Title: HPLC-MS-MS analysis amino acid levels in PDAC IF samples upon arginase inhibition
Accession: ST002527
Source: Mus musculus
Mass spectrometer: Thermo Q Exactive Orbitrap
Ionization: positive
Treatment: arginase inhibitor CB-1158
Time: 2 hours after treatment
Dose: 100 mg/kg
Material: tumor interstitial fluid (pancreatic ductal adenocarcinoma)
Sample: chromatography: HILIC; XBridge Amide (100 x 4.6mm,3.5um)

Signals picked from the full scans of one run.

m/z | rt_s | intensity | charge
341.817 | 303 | 6.8e4 | -
333.188 | 303 | 3.8e4 | -
79.029 | 304 | 4.7e5 | -
240.866 | 304 | 2.6e5 | -
224.892 | 304 | 2.0e5 | -
107.967 | 304 | 9.1e4 | -
242.864 | 304 | 6.8e4 | -
349.162 | 304 | 6.0e4 | -
125.939 | 304 | 3.6e4 | -
86.024 | 304 | 3.4e4 | -
383.801 | 304 | 3.3e4 | -
123.941 | 306 | 4.5e5 | -
141.913 | 306 | 2.2e5 | -
298.824 | 306 | 1.1e5 | -
306.238 | 306 | 9.1e4 | -
314.798 | 306 | 8.9e4 | -
300.822 | 306 | 6.1e4 | -
316.796 | 306 | 5.9e4 | -
282.850 | 306 | 5.9e4 | -
372.757 | 306 | 5.7e4 | -
127.123 | 306 | 5.6e4 | -
148.993 | 306 | 5.0e4 | -
399.776 | 306 | 4.7e4 | -
374.754 | 306 | 4.7e4 | -
164.967 | 306 | 4.6e4 | -
394.352 | 306 | 4.3e4 | -
482.404 | 306 | 4.1e4 | -
81.047 | 306 | 3.8e4 | -
124.087 | 307 | 4.8e5 | -
453.166 | 307 | 1.4e5 | -
181.899 | 307 | 8.4e4 | -
248.185 | 307 | 8.2e4 | -
394.289 | 307 | 8.0e4 | -
488.357 | 307 | 4.6e4 | -
110.060 | 307 | 4.2e4 | -
444.331 | 307 | 4.2e4 | -
286.141 | 307 | 4.1e4 | -
452.394 | 307 | 3.4e4 | -
424.363 | 307 | 3.3e4 | -
350.326 | 307 | 3.3e4 | -
123.050 | 307 | 3.3e4 | -
96.922 | 309 | 8.6e5 | -
265.131 | 309 | 5.7e5 | -
249.157 | 309 | 4.1e5 | -
74.096 | 309 | 3.5e5 | -
129.102 | 309 | 3.4e5 | -
189.052 | 309 | 2.7e5 | -
98.919 | 309 | 2.6e5 | -
213.847 | 309 | 2.5e5 | -
197.873 | 309 | 2.3e5 | -
80.948 | 309 | 1.6e5 | -
215.845 | 309 | 1.4e5 | -
271.805 | 309 | 1.2e5 | -
393.188 | 309 | 1.2e5 | -
199.870 | 309 | 1.0e5 | -
273.803 | 309 | 9.4e4 | -
289.777 | 309 | 9.1e4 | -
130.159 | 309 | 7.8e4 | -
166.097 | 309 | 7.0e4 | -
183.113 | 309 | 6.9e4 | -
347.735 | 309 | 6.5e4 | -
255.831 | 309 | 5.9e4 | -
230.139 | 309 | 5.4e4 | -
82.945 | 309 | 5.3e4 | -
181.169 | 309 | 4.3e4 | -
134.167 | 309 | 4.0e4 | -
257.829 | 309 | 4.0e4 | -
332.206 | 309 | 3.5e4 | -
172.097 | 310 | 6.5e5 | -
372.346 | 310 | 4.8e5 | 1
144.982 | 310 | 4.5e5 | -
374.362 | 310 | 3.9e5 | 1
207.124 | 310 | 2.1e5 | -
356.352 | 310 | 1.2e5 | -
102.034 | 310 | 7.4e4 | -
183.061 | 310 | 7.2e4 | -
138.128 | 310 | 3.6e4 | -
330.336 | 311 | 3.7e5 | -
460.310 | 311 | 3.2e5 | -
416.284 | 311 | 3.0e5 | -
481.240 | 311 | 1.7e5 | -
437.214 | 311 | 1.2e5 | -
128.107 | 311 | 1.1e5 | -
209.138 | 311 | 8.9e4 | -
182.081 | 311 | 4.9e4 | -
431.239 | 313 | 7.5e5 | -
299.161 | 313 | 4.9e5 | -
402.268 | 313 | 3.6e5 | -
446.294 | 313 | 3.5e5 | -
358.243 | 313 | 3.2e5 | -
314.217 | 313 | 3.1e5 | -
490.322 | 313 | 2.7e5 | -
101.095 | 313 | 2.1e5 | -
386.931 | 313 | 1.9e5 | -
246.152 | 313 | 1.9e5 | -
243.099 | 313 | 1.7e5 | -
156.138 | 313 | 1.6e5 | -
343.188 | 313 | 1.6e5 | -
387.491 | 313 | 1.5e5 | -
270.191 | 313 | 1.3e5 | -
316.320 | 313 | 1.2e5 | -
253.164 | 313 | 1.1e5 | -
418.243 | 313 | 6.6e4 | -
328.320 | 313 | 6.0e4 | -
111.039 | 313 | 5.7e4 | -
184.133 | 313 | 5.4e4 | -
422.347 | 313 | 4.2e4 | -
174.149 | 314 | 9.0e5 | 1
325.321 | 314 | 8.7e5 | 1
228.268 | 314 | 7.3e5 | -
298.346 | 314 | 4.7e5 | -
214.253 | 314 | 4.6e5 | -
288.289 | 314 | 4.6e5 | -
300.289 | 314 | 4.0e5 | 1
232.190 | 314 | 3.9e5 | -
369.383 | 314 | 3.8e5 | 1
242.284 | 314 | 3.7e5 | -
270.315 | 314 | 3.7e5 | -
452.373 | 314 | 3.6e5 | 1
353.352 | 314 | 3.5e5 | -
96.802 | 314 | 3.5e5 | -
368.424 | 314 | 3.3e5 | 1
214.180 | 314 | 3.0e5 | -
456.403 | 314 | 3.0e5 | 1
454.389 | 314 | 3.0e5 | 1
318.279 | 314 | 2.9e5 | -
314.341 | 314 | 2.9e5 | -
302.305 | 314 | 2.8e5 | -
244.263 | 314 | 2.7e5 | -
450.358 | 314 | 2.6e5 | 1
286.310 | 314 | 2.6e5 | -
326.377 | 314 | 2.4e5 | -
432.191 | 314 | 2.1e5 | 1
313.321 | 314 | 2.1e5 | -
467.224 | 314 | 2.1e5 | -
312.362 | 314 | 1.8e5 | -
423.197 | 314 | 1.8e5 | -
193.156 | 314 | 1.5e5 | -
399.357 | 314 | 1.5e5 | -
469.195 | 314 | 1.4e5 | -
299.149 | 314 | 1.4e5 | -
379.173 | 314 | 1.4e5 | -
335.221 | 314 | 1.3e5 | -
272.294 | 314 | 1.3e5 | -
172.133 | 314 | 1.0e5 | -
340.393 | 314 | 9.9e4 | -
466.174 | 314 | 9.1e4 | -
317.211 | 314 | 9.1e4 | -
472.341 | 314 | 8.6e4 | -
335.146 | 314 | 8.5e4 | -
91.053 | 314 | 8.2e4 | -
438.341 | 314 | 7.9e4 | -
201.123 | 314 | 7.9e4 | -
125.000 | 314 | 7.6e4 | -
250.201 | 314 | 7.3e4 | -
372.274 | 314 | 6.4e4 | -
268.204 | 314 | 6.1e4 | -
97.040 | 314 | 3.5e4 | -
124.058 | 316 | 8.4e5 | -
497.235 | 316 | 8.3e5 | 1
200.237 | 316 | 5.5e5 | -
283.175 | 316 | 4.8e5 | -
402.358 | 316 | 4.8e5 | 1
430.390 | 316 | 3.8e5 | 1
343.332 | 316 | 2.4e5 | -
401.261 | 316 | 2.4e5 | 2
431.177 | 316 | 2.2e5 | -
379.248 | 316 | 2.0e5 | -
446.324 | 316 | 1.9e5 | -
241.191 | 316 | 1.9e5 | -
414.357 | 316 | 1.9e5 | -
218.190 | 316 | 1.5e5 | -
285.290 | 316 | 1.5e5 | -
327.200 | 316 | 1.4e5 | -
206.982 | 316 | 1.2e5 | -
184.073 | 316 | 1.2e5 | -
481.260 | 316 | 9.3e4 | -
191.008 | 316 | 8.5e4 | -
274.274 | 316 | 8.5e4 | -
416.372 | 316 | 8.0e4 | -
212.149 | 317 | 5.8e5 | -
422.325 | 317 | 4.2e5 | 1
371.326 | 317 | 3.6e5 | 1
305.157 | 317 | 3.4e5 | -
467.248 | 317 | 2.8e5 | 1
349.182 | 317 | 2.5e5 | -
423.274 | 317 | 2.2e5 | 2
130.097 | 317 | 1.1e5 | -
437.235 | 317 | 1.1e5 | -
185.165 | 317 | 6.4e4 | -
411.726 | 317 | 6.0e4 | -
290.127 | 317 | 5.9e4 | -
217.104 | 318 | 7.5e5 | -
69.045 | 318 | 6.9e5 | -
261.131 | 318 | 3.7e5 | -
467.300 | 318 | 1.8e5 | 2
393.208 | 318 | 1.7e5 | -
72.044 | 318 | 1.7e5 | -
288.253 | 318 | 1.7e5 | -
386.326 | 318 | 1.7e5 | -
445.285 | 318 | 1.5e5 | 2
445.290 | 318 | 1.4e5 | 2
320.206 | 318 | 5.9e4 | -
186.222 | 318 | 5.2e4 | -
164.082 | 320 | 2.4e5 | -
489.313 | 320 | 2.0e5 | 2
477.764 | 320 | 8.8e4 | -
79.041 | 320 | 6.4e4 | -
456.415 | 320 | 3.8e4 | -
124.052 | 321 | 4.6e5 | -
228.173 | 321 | 1.7e5 | -
143.081 | 321 | 1.7e5 | -
440.309 | 321 | 1.7e5 | -
253.132 | 321 | 1.5e5 | -
209.165 | 321 | 1.2e5 | -
212.938 | 321 | 1.0e5 | -
119.060 | 321 | 9.5e4 | -
196.964 | 321 | 8.9e4 | -
80.049 | 321 | 8.8e4 | -
133.086 | 321 | 8.0e4 | -
209.201 | 321 | 6.5e4 | -
188.128 | 321 | 3.7e4 | -
82.042 | 321 | 3.7e4 | -
168.123 | 323 | 8.7e5 | 1
394.294 | 323 | 6.0e5 | 1
208.154 | 323 | 3.2e5 | -
67.042 | 323 | 2.7e5 | -
399.246 | 323 | 7.5e4 | -
163.133 | 323 | 6.5e4 | -
71.306 | 323 | 5.1e4 | -
315.202 | 323 | 4.6e4 | -
201.134 | 323 | 4.5e4 | -
161.993 | 323 | 4.2e4 | -
141.102 | 323 | 3.6e4 | -
229.199 | 323 | 3.6e4 | -
121.974 | 323 | 3.5e4 | -
156.102 | 323 | 3.5e4 | -
112.896 | 324 | 4.8e5 | -
272.185 | 324 | 2.1e5 | -
185.128 | 324 | 1.9e5 | -
206.138 | 324 | 1.8e5 | -
114.893 | 324 | 1.4e5 | -
423.288 | 324 | 1.1e5 | -
473.264 | 324 | 1.0e5 | -
243.181 | 324 | 9.9e4 | -
223.084 | 324 | 8.9e4 | -
410.265 | 324 | 6.4e4 | -
99.055 | 324 | 5.5e4 | -
453.167 | 324 | 5.1e4 | -
299.305 | 324 | 4.7e4 | -
207.110 | 324 | 4.4e4 | -
412.268 | 324 | 4.2e4 | -
236.915 | 324 | 3.7e4 | -
143.118 | 324 | 3.6e4 | -
115.063 | 324 | 3.5e4 | -
329.316 | 326 | 8.7e5 | 1
494.360 | 326 | 6.9e4 | -
127.123 | 326 | 3.7e4 | -
262.982 | 326 | 3.5e4 | -
447.346 | 326 | 3.4e4 | -
158.190 | 327 | 2.4e5 | -
441.331 | 327 | 1.6e5 | 1
161.018 | 327 | 7.4e4 | -
136.112 | 327 | 5.4e4 | -
205.038 | 327 | 4.7e4 | -
213.160 | 327 | 3.5e4 | -
192.966 | 329 | 2.6e5 | -
176.992 | 329 | 2.2e5 | -
79.021 | 329 | 5.2e4 | -
300.946 | 329 | 4.6e4 | -
197.089 | 329 | 4.3e4 | -
194.964 | 329 | 3.6e4 | -
107.070 | 329 | 3.5e4 | -
105.066 | 329 | 3.3e4 | -
343.295 | 330 | 7.2e5 | 1
226.180 | 330 | 4.8e5 | -
302.243 | 330 | 4.5e5 | 1
357.285 | 330 | 3.7e5 | 1
282.146 | 330 | 2.3e5 | 1
266.172 | 330 | 2.2e5 | -
118.066 | 330 | 1.8e5 | -
392.278 | 330 | 1.1e5 | -
111.055 | 330 | 8.9e4 | -
117.113 | 330 | 8.2e4 | -
240.232 | 330 | 5.8e4 | -
212.971 | 330 | 5.5e4 | -
220.941 | 330 | 5.4e4 | -
408.251 | 330 | 5.2e4 | -
124.097 | 330 | 5.2e4 | -
304.128 | 330 | 4.1e4 | -
202.962 | 330 | 4.0e4 | -
196.997 | 330 | 4.0e4 | -
320.102 | 330 | 3.7e4 | -
293.099 | 330 | 3.6e4 | -
365.277 | 330 | 3.4e4 | -
298.096 | 331 | 3.8e5 | 1
303.239 | 331 | 1.2e5 | -
381.251 | 331 | 1.0e5 | -
402.351 | 331 | 6.4e4 | -
186.988 | 331 | 5.1e4 | -
231.181 | 331 | 4.2e4 | -
490.329 | 333 | 4.5e4 | -
245.186 | 333 | 3.4e4 | -
113.071 | 334 | 1.8e5 | -
331.204 | 334 | 1.4e5 | 1
335.211 | 334 | 6.1e4 | -
389.257 | 336 | 4.0e4 | -
464.336 | 337 | 5.8e5 | 1
358.295 | 337 | 4.3e4 | -
221.169 | 339 | 6.6e4 | -
81.047 | 339 | 6.5e4 | -
302.175 | 339 | 5.9e4 | -
139.086 | 339 | 4.6e4 | -
157.170 | 339 | 3.4e4 | -
464.313 | 340 | 7.0e5 | 1
304.223 | 340 | 2.2e5 | 1
184.073 | 340 | 1.5e5 | -
131.081 | 340 | 1.2e5 | -
271.274 | 340 | 9.8e4 | -
284.125 | 340 | 7.6e4 | -
286.310 | 340 | 3.7e4 | -
490.352 | 340 | 3.6e4 | -
212.118 | 342 | 5.7e5 | 1
228.159 | 342 | 9.7e4 | -
452.313 | 342 | 7.4e4 | -
322.233 | 342 | 6.8e4 | -
423.214 | 342 | 6.3e4 | -
462.321 | 342 | 6.0e4 | -
468.368 | 342 | 5.9e4 | -
261.073 | 342 | 5.7e4 | -
348.274 | 342 | 5.5e4 | -
125.000 | 342 | 4.9e4 | -
356.279 | 343 | 1.3e5 | -
366.263 | 343 | 1.2e5 | -
476.254 | 343 | 1.2e5 | -
174.185 | 343 | 9.4e4 | -
317.210 | 343 | 5.9e4 | -
264.180 | 343 | 5.1e4 | -
466.351 | 343 | 4.8e4 | -
137.071 | 343 | 3.4e4 | -
405.209 | 343 | 3.3e4 | -
144.175 | 344 | 4.1e5 | 1
250.093 | 344 | 2.8e5 | 1
444.368 | 344 | 2.4e5 | 1
462.297 | 344 | 1.8e5 | 1
279.647 | 344 | 1.4e5 | -
302.305 | 344 | 1.1e5 | -
492.771 | 344 | 5.7e4 | -
460.279 | 344 | 4.3e4 | -
438.781 | 344 | 3.4e4 | -
433.330 | 344 | 3.4e4 | -
302.214 | 346 | 7.6e5 | 1
442.352 | 346 | 4.4e5 | 1
124.083 | 346 | 2.6e5 | -
288.160 | 346 | 1.4e5 | 2
478.330 | 346 | 1.2e5 | -
286.212 | 346 | 7.0e4 | -
124.334 | 346 | 6.5e4 | -
66.034 | 346 | 6.2e4 | -
324.168 | 346 | 5.4e4 | -
326.217 | 346 | 4.6e4 | -
416.267 | 346 | 4.2e4 | -
342.263 | 347 | 6.7e5 | 1
440.336 | 347 | 6.6e5 | 1
460.293 | 347 | 1.3e5 | 2
240.232 | 347 | 8.2e4 | -
272.197 | 347 | 7.2e4 | -
104.107 | 347 | 6.4e4 | -
310.153 | 347 | 5.5e4 | -
323.266 | 347 | 5.4e4 | -
60.081 | 347 | 4.1e4 | -
166.097 | 347 | 3.8e4 | -
84.044 | 347 | 3.7e4 | -
337.143 | 347 | 3.4e4 | -
480.308 | 349 | 9.0e5 | 1
468.344 | 349 | 3.0e5 | 1
438.320 | 349 | 2.1e5 | 1
339.240 | 349 | 1.3e5 | -
127.086 | 349 | 1.0e5 | -
433.219 | 349 | 7.2e4 | -
409.183 | 349 | 6.9e4 | -
436.281 | 349 | 5.0e4 | -
330.263 | 349 | 4.6e4 | -
316.196 | 349 | 4.5e4 | -
283.173 | 349 | 4.5e4 | -
359.315 | 349 | 4.4e4 | -
470.757 | 349 | 3.6e4 | -
291.180 | 349 | 3.4e4 | -
308.194 | 349 | 3.4e4 | -
478.292 | 350 | 8.4e5 | 1
416.336 | 350 | 5.1e5 | 1
388.269 | 350 | 2.6e5 | 1
335.221 | 350 | 1.9e5 | 1
477.245 | 350 | 1.1e5 | -
319.115 | 350 | 1.1e5 | -
370.258 | 350 | 9.4e4 | -
456.315 | 350 | 8.4e4 | -
372.274 | 350 | 7.8e4 | -
337.125 | 350 | 7.6e4 | -
412.290 | 350 | 7.5e4 | -
